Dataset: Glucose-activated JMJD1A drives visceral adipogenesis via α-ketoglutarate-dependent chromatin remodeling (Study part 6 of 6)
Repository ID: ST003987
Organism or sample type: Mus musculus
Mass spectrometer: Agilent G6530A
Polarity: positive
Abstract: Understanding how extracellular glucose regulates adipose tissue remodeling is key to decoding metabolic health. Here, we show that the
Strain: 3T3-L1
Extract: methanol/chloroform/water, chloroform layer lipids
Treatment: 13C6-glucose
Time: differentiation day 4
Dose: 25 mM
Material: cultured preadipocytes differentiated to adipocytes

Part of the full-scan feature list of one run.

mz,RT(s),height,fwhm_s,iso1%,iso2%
991.669,384,1.7e3,3,61,21
518.318,384,1.3e3,5,-,-
522.356,386,1.5e4,4,24,-
454.291,389,1.7e4,5,16,3
223.096,392,1.7e3,5,-,-
522.356,394,3.9e4,5,18,4
301.216,394,1.6e3,5,-,-
343.210,395,3.0e3,5,-,-
269.139,395,1.8e3,7,-,-
139.003,395,1.4e3,5,-,-
285.242,396,1.4e3,4,-,-
303.252,396,1.9e3,5,20,-
316.319,398,1.6e3,9,21,-
275.257,398,1.5e3,5,-,-
480.309,400,5.6e3,3,24,-
480.331,403,4.9e3,5,29,-
482.359,403,2.6e3,5,33,-
510.356,406,7.3e3,5,26,-
332.278,408,4.2e3,5,21,-
346.291,408,2.2e3,3,23,10
237.220,408,1.9e3,5,16,-
349.303,408,1.6e3,5,-,-
375.301,408,1.3e3,5,24,-
329.267,409,5.7e3,5,24,7
372.290,409,1.6e3,5,27,-
311.257,409,1.6e3,5,21,-
438.297,410,2.2e4,4,19,6
468.308,411,1.8e3,4,26,-
514.350,411,1.7e3,4,18,8
506.358,412,1.2e3,5,27,-
508.375,413,1.4e3,5,19,-
151.097,415,1.5e3,111,-,-
464.314,419,8.8e3,5,22,7
242.282,422,5.4e3,9,20,-
524.374,427,2.8e5,5,18,2
256.263,430,5.2e3,5,18,-
218.102,430,1.8e3,3,-,-
174.041,430,1.6e3,4,-,-
482.323,432,1.5e4,4,19,4
550.384,433,1.3e3,7,-,-
